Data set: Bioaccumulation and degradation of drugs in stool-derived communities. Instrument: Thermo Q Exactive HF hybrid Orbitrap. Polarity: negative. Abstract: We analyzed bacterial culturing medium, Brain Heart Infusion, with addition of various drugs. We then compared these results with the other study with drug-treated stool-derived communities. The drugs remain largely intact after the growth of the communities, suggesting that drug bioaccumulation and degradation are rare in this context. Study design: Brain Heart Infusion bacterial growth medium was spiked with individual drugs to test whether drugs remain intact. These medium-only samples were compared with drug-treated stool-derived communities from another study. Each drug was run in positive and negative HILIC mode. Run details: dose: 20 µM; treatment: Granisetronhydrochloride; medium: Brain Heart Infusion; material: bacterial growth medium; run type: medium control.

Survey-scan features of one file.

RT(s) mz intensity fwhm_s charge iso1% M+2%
108 113.035 1.2e6 2 - - -
108 146.938 1.2e6 25 - - -
108 328.188 9.5e5 7 - - -
108 119.034 7.4e5 2 - - -
108 319.078 6.4e5 4 - - -
108 204.051 2.1e5 3 - - -
108 338.110 2.0e5 3 - - -
108 404.183 1.4e5 4 - - -
109 186.113 9.1e5 5 - - -
109 165.078 6.2e5 3 - - -
109 250.057 2.6e5 5 - - -
109 309.101 2.3e5 3 - - -
109 102.948 2.2e5 9 - - -
109 312.167 1.9e5 3 - - -
109 280.068 1.9e5 3 - - -
109 350.143 1.9e5 3 - - -
109 211.083 1.5e5 3 - - -
109 282.156 1.5e5 3 - - -
109 89.023 1.3e6 3 1 5 -
109 224.114 6.3e5 3 - - -
109 294.028 2.3e5 3 - - -
109 262.091 1.4e5 3 - - -
110 143.045 1.0e6 3 1 5 -
110 254.125 2.4e5 3 - - -
110 169.061 1.9e5 4 - - -
110 233.078 1.4e5 3 - - -
110 241.083 5.1e5 8 - - -
110 245.078 5.1e5 3 - - -
110 197.056 2.0e5 5 - - -
110 330.078 1.4e5 3 - - -
111 425.241 1.1e6 9 1 24 -
111 184.061 6.9e5 3 1 8 -
111 101.024 6.7e5 2 - - -
111 255.072 6.3e5 3 1 14 -
111 313.114 4.1e5 3 - - -
111 99.044 4.0e5 3 - - -
111 174.933 2.5e5 5 - - -
111 745.358 8.3e5 4 1 46 13
111 215.049 3.4e5 4 - - -
111 275.039 3.2e5 3 - - -
111 245.114 2.6e5 4 - - -
111 261.088 2.6e5 4 - - -
111 485.262 1.8e5 4 - - -
111 191.997 1.5e5 3 - - -
111 173.104 1.4e5 9 - - -
111 494.201 1.4e5 4 - - -
112 600.250 1.4e6 9 1 34 8
112 229.119 4.6e5 10 1 12 -
112 200.056 3.3e5 4 - - -
112 209.104 1.9e5 4 - - -
112 101.004 1.5e5 7 - - -
112 467.251 1.4e5 3 - - -
112 154.062 1.4e5 3 - - -
112 508.278 1.4e5 3 - - -
112 119.034 7.6e5 14 - - -
113 124.040 2.1e5 10 - - -
113 455.167 1.5e5 5 - - -
114 152.057 1.6e6 3 1 5 -
114 338.172 1.6e6 6 1 17 -
114 356.256 1.2e6 3 1 23 -
114 191.001 1.1e6 4 1 5 -
114 164.057 8.0e5 3 - - -
114 426.150 6.3e5 4 1 18 -
114 389.157 5.9e5 5 - - -
114 389.097 5.5e5 3 1 16 -
114 209.049 4.7e5 3 - - -
114 551.215 4.6e5 3 1 24 -
114 519.210 3.5e5 3 1 32 -
114 375.152 3.4e5 4 - - -
114 338.100 2.0e5 3 - - -
114 376.224 1.6e5 5 - - -
114 419.113 1.6e5 3 - - -
114 227.082 1.5e5 2 - - -
114 336.120 1.0e6 3 1 17 -
114 231.044 9.3e5 10 1 8 7
114 124.062 8.1e5 3 - - -
114 588.269 4.6e5 3 1 36 -
114 348.133 3.7e5 4 - - -
114 566.284 2.5e5 4 1 41 -
114 295.091 2.5e5 7 - - -
114 265.065 1.9e5 7 - - -
114 370.198 1.8e5 5 - - -
114 459.156 1.6e5 5 - - -
114 518.226 5.6e5 3 1 25 -
114 373.034 3.4e5 7 - - -
115 427.137 6.1e5 2 - - -
115 441.199 4.2e5 3 - - -
115 271.111 1.6e5 5 - - -
115 112.040 1.3e5 5 - - -
115 361.162 9.1e5 5 1 17 30
115 228.101 6.8e5 5 - - -
115 429.145 6.7e5 3 1 17 -
115 271.145 5.7e5 3 - - -
115 472.194 5.4e5 5 1 27 -
115 327.029 3.4e5 6 - - -
115 113.803 3.0e5 3 - - -
115 108.019 2.9e5 2 - - -
115 584.367 2.6e5 3 - - -
115 397.209 2.6e5 8 - - -
115 505.268 2.4e5 3 - - -
115 113.806 2.3e5 3 - - -
115 477.197 2.3e5 4 - - -
115 325.081 2.1e5 5 - - -
115 194.012 2.0e5 5 - - -
115 402.152 1.9e5 3 - - -
115 228.068 1.8e5 5 - - -
115 351.093 1.8e5 4 - - -
115 226.145 1.6e5 5 - - -
115 323.106 1.5e5 5 - - -
115 232.119 1.4e5 3 - - -
115 352.152 1.4e5 5 - - -
116 201.034 1.6e6 4 1 13 -
116 265.019 1.2e6 3 - - -
116 152.986 1.2e6 4 - - -
116 263.081 1.2e6 5 1 16 30
116 116.071 9.5e5 16 - - -
116 152.023 7.2e5 3 - - -
116 157.036 6.9e5 3 - - -
116 200.092 6.6e5 6 - - -
116 353.067 5.3e5 2 - - -
116 172.097 5.0e5 4 - - -
116 132.056 4.2e5 3 - - -
116 303.060 4.0e5 2 - - -
116 82.953 3.1e5 8 - - -
116 425.205 3.1e5 4 1 35 -
116 296.957 2.9e5 3 - - -
116 552.199 2.4e5 2 - - -
116 404.183 2.3e5 3 - - -
116 214.022 2.0e5 3 - - -
116 303.120 1.8e5 6 - - -
116 204.070 1.6e5 3 - - -
116 555.140 1.5e5 4 - - -
116 281.025 1.5e5 7 - - -
116 273.109 1.4e5 4 - - -
116 188.933 1.3e5 14 - - -
116 466.148 6.3e5 3 1 24 -
116 174.040 3.9e5 14 - - -
116 175.024 3.8e5 8 - - -
116 285.084 2.9e5 3 - - -
116 385.148 2.3e5 2 - - -
116 135.970 1.8e5 10 - - -
116 416.204 1.7e5 5 - - -
116 248.079 1.4e5 3 - - -
116 84.950 1.4e5 6 - - -
116 209.012 1.3e5 7 - - -
117 429.200 4.1e5 4 - - -
117 311.065 2.9e5 5 - - -
117 477.247 2.1e5 3 - - -
117 167.001 2.0e5 13 - - -
117 521.226 1.9e5 3 - - -
117 293.115 5.1e5 3 - - -
117 629.237 4.4e5 2 1 49 -
117 390.240 2.7e5 2 - - -
117 430.183 1.3e5 6 - - -
117 460.045 1.3e5 2 - - -
117 201.088 1.3e6 5 1 8 -
117 188.092 6.2e5 8 - - -
117 386.157 3.6e5 4 - - -
117 154.980 3.3e5 5 - - -
117 494.179 2.8e5 2 - - -
117 315.081 2.3e5 5 - - -
117 572.273 2.1e5 3 - - -
117 602.321 1.7e5 3 - - -
117 350.091 1.6e5 2 - - -
117 426.236 1.4e5 3 - - -
118 570.352 3.3e5 3 1 30 -
118 173.071 2.4e5 2 - - -
118 185.056 2.3e5 6 - - -
118 252.948 1.9e5 3 - - -
118 323.092 1.5e5 3 - - -
118 257.089 1.4e5 2 - - -
118 290.071 3.3e5 3 - - -
118 131.034 2.6e5 8 - - -
118 181.098 2.1e5 2 - - -
118 271.130 1.8e5 4 - - -
118 381.152 1.5e5 4 - - -
119 255.072 1.1e6 3 1 9 -
119 225.061 1.1e6 6 1 9 -
119 311.140 3.5e5 3 - - -
119 163.060 1.6e5 5 - - -
119 182.068 1.6e5 3 - - -
119 158.045 1.1e6 4 1 7 -
119 94.980 9.5e5 3 - - -
119 313.114 8.6e5 4 - - -
119 338.109 7.8e5 3 1 17 -
119 202.072 5.5e5 9 - - -
119 113.024 5.0e5 6 - - -
119 213.034 3.5e5 5 - - -
119 219.077 3.5e5 4 - - -
119 378.217 2.6e5 4 - - -
119 477.247 2.4e5 2 - - -
119 275.071 2.1e5 3 - - -
119 405.236 1.7e5 4 - - -
119 269.088 1.3e5 5 - - -
119 101.024 7.6e5 10 - - -
119 61.987 5.5e5 3 - - -
119 456.233 4.2e5 3 1 20 -
119 285.113 4.0e5 2 - - -
119 71.013 3.6e5 7 - - -
119 283.120 3.4e5 2 - - -
119 198.077 3.0e5 3 - - -
119 114.055 2.7e5 5 - - -
119 296.100 2.4e5 3 - - -
119 522.303 2.2e5 3 - - -
119 143.034 2.1e5 6 - - -
119 325.152 2.1e5 3 - - -
119 62.284 1.9e5 2 - - -
119 275.058 1.9e5 5 - - -
119 393.098 1.7e5 4 - - -
119 123.056 1.5e5 4 - - -
119 187.018 1.5e5 4 - - -
119 554.273 1.5e5 3 - - -
119 189.040 1.3e5 6 - - -
120 241.083 1.0e6 4 1 13 -
120 184.072 8.4e5 3 1 6 -
120 368.194 4.3e5 3 - - -
120 298.130 4.1e5 3 - - -
120 363.129 3.0e5 2 - - -
120 439.293 2.5e5 4 1 32 -
120 404.171 2.5e5 2 - - -
120 248.023 2.3e5 6 - - -
120 250.133 2.0e5 3 - - -
120 169.097 2.0e5 2 - - -
120 275.045 2.0e5 3 - - -
120 62.283 1.7e5 3 - - -
120 157.014 1.7e5 9 - - -
120 98.035 1.6e5 2 - - -
120 287.109 1.4e5 3 - - -
120 271.145 1.4e5 2 - - -
120 242.052 4.8e5 6 - - -
120 493.315 3.8e5 2 1 26 -
120 367.105 3.6e5 6 - - -
120 414.200 3.4e5 3 - - -
120 431.192 2.3e5 3 - - -
120 388.209 2.2e5 5 - - -
120 530.239 2.1e5 3 1 37 -
120 360.196 1.9e5 3 - - -
120 411.108 1.8e5 3 - - -
120 149.045 1.7e5 8 - - -
120 557.259 1.5e5 3 - - -
121 61.987 5.4e5 2 - - -
121 198.088 2.4e5 3 - - -
121 810.390 1.6e5 2 - - -
121 92.006 1.4e5 14 - - -
121 427.293 1.3e5 4 - - -
121 340.152 1.3e5 2 - - -
121 306.157 7.8e5 2 1 15 -
121 625.303 4.4e5 2 1 37 -
121 299.034 2.7e5 3 - - -
122 343.096 4.0e5 3 - - -
122 458.262 3.6e5 2 - - -
122 372.157 3.5e5 3 - - -
122 60.792 3.4e5 3 - - -
122 354.141 3.0e5 4 - - -
122 199.181 2.1e5 2 - - -
122 311.159 2.0e5 3 - - -
122 406.235 1.8e5 5 1 31 -
122 78.779 1.4e5 6 - - -
122 214.083 1.5e6 3 - - -
122 279.148 4.3e5 3 - - -
122 60.793 4.2e5 3 - - -
122 582.315 4.0e5 2 1 37 -
122 244.169 3.5e5 2 - - -
122 690.384 2.9e5 2 1 45 -
122 195.113 2.3e5 3 - - -
122 306.167 2.2e5 3 - - -
122 418.256 1.7e5 2 - - -
122 225.052 1.6e5 7 - - -
122 450.236 1.6e5 4 - - -
122 78.781 1.4e5 6 - - -
123 340.224 1.2e6 9 1 24 -
123 316.167 7.5e5 2 - - -
123 346.141 4.1e5 3 1 18 -
123 124.040 2.9e5 20 - - -
123 289.104 1.7e5 3 - - -
123 376.224 6.7e5 3 1 34 -
123 399.261 2.8e5 3 - - -
123 443.205 1.4e5 3 - - -
123 288.070 1.4e5 4 - - -
123 283.120 1.5e6 2 1 16 -
123 887.469 8.0e5 4 1 54 -
123 247.039 4.0e5 3 - - -
123 329.126 3.6e5 2 1 22 -
123 212.092 2.9e5 3 - - -
123 390.167 2.8e5 2 - - -
123 344.097 2.6e5 3 - - -
123 216.930 2.6e5 7 - - -
123 496.315 1.9e5 3 - - -
123 315.012 1.4e5 6 - - -
123 333.029 1.3e5 4 - - -
124 266.115 5.7e5 3 - - -
124 235.120 5.4e5 2 - - -
124 226.862 1.3e6 3 - - -
124 144.909 8.7e5 3 - - -
124 192.077 7.0e5 3 - - -
124 246.848 2.7e5 3 - - -
124 225.865 2.2e5 3 - - -
124 333.130 2.1e5 8 - - -
124 439.140 2.0e5 4 - - -
124 187.941 1.7e5 21 - - -
124 96.959 1.4e5 5 - - -
124 143.901 1.4e5 2 - - -
124 79.956 1.4e5 3 - - -
125 231.931 9.0e5 22 - - -
125 165.076 7.5e5 3 - - -
125 412.209 5.4e5 2 1 22 -
125 240.099 4.7e5 2 - - -
125 306.157 4.3e5 2 - - -
125 352.163 3.0e5 2 - - -
125 575.203 2.9e5 3 1 32 -
125 523.124 2.6e5 2 - - -
125 80.964 2.6e5 3 - - -
125 215.086 1.9e5 3 - - -
125 434.159 1.5e5 5 - - -
125 467.080 1.1e6 2 1 16 8
125 267.092 1.0e6 2 1 13 -
125 634.325 8.1e5 4 1 37 14
125 322.072 7.0e5 3 - - -
125 295.053 4.4e5 3 - - -
125 211.082 3.5e5 3 - - -
125 421.137 3.2e5 3 1 21 -
125 487.187 2.3e5 3 - - -
125 358.083 2.2e5 2 - - -
125 268.032 2.1e5 5 - - -
125 297.049 1.8e5 3 - - -
125 332.114 1.7e5 3 - - -
125 125.024 1.5e5 5 - - -
125 313.098 1.5e5 4 - - -
126 173.056 1.4e6 3 1 6 -
126 519.159 1.2e6 3 1 24 9
126 316.167 1.2e6 2 1 19 -
126 143.045 3.6e5 3 - - -
126 442.217 3.5e5 3 1 29 -
126 391.149 3.1e5 2 - - -
126 537.239 3.0e5 2 - - -
126 364.201 2.6e5 3 - - -
126 145.991 2.4e5 4 - - -
126 391.220 1.4e5 4 - - -
126 509.237 4.5e5 2 1 29 -
126 404.113 3.6e5 3 1 21 -
126 763.372 2.4e5 2 - - -
126 685.361 1.9e5 2 1 40 -
126 359.108 1.7e5 3 - - -
126 191.001 1.5e5 2 - - -
126 521.211 1.3e5 2 - - -
126 375.120 2.2e5 3 - - -
126 539.268 2.2e5 2 - - -
126 527.157 2.1e5 2 - - -
126 417.218 1.3e5 3 - - -
127 441.236 9.9e5 3 1 22 -
127 493.188 2.6e5 2 - - -
127 303.050 2.0e5 3 - - -
127 264.076 1.9e5 3 - - -
127 125.035 1.7e5 3 - - -
127 413.277 1.4e5 7 - - -
127 135.030 1.3e5 3 - - -
127 245.114 9.7e5 4 1 9 -
127 259.130 8.1e5 6 1 13 -
127 261.055 7.7e5 3 1 8 -
127 234.101 6.6e5 3 - - -
127 61.987 6.3e5 4 - - -
127 671.306 4.0e5 3 1 27 -
127 100.003 3.3e5 3 - - -
127 211.028 3.2e5 18 - - -
127 281.125 2.6e5 2 - - -
127 443.178 2.3e5 2 - - -
127 429.218 2.3e5 4 1 34 -
127 392.220 2.1e5 5 - - -
127 454.232 1.8e5 2 - - -
127 468.246 1.7e5 3 - - -
127 330.113 1.4e5 2 - - -
128 625.336 1.6e6 3 1 37 8
128 139.984 1.1e6 3 - - -
128 378.143 6.0e5 4 1 18 -
128 358.181 4.4e5 6 - - -
128 203.067 3.0e5 5 - - -
128 412.134 2.5e5 3 - - -
128 348.193 2.1e5 3 - - -
128 385.246 2.0e5 2 - - -
128 361.136 1.6e5 3 - - -
128 445.246 1.4e5 4 - - -
128 692.400 1.4e5 2 - - -
128 285.157 1.3e5 2 - - -
128 342.167 1.0e6 3 1 15 -
128 264.088 4.6e5 3 1 17 -
128 440.201 2.0e5 4 - - -
128 587.330 1.6e5 3 1 32 -
129 314.184 1.1e6 3 1 17 -
129 295.112 8.0e5 3 1 13 -
129 219.008 3.9e5 3 - - -
129 322.131 3.4e5 2 1 23 -
129 302.162 1.8e5 2 - - -
129 362.208 1.4e5 2 - - -
129 526.234 3.7e5 2 - - -
129 195.113 2.0e5 2 - - -
129 415.220 1.7e5 6 - - -
129 317.135 1.4e5 4 - - -
129 302.151 5.7e5 3 - - -
129 424.184 4.6e5 3 - - -
129 233.109 4.6e5 3 - - -
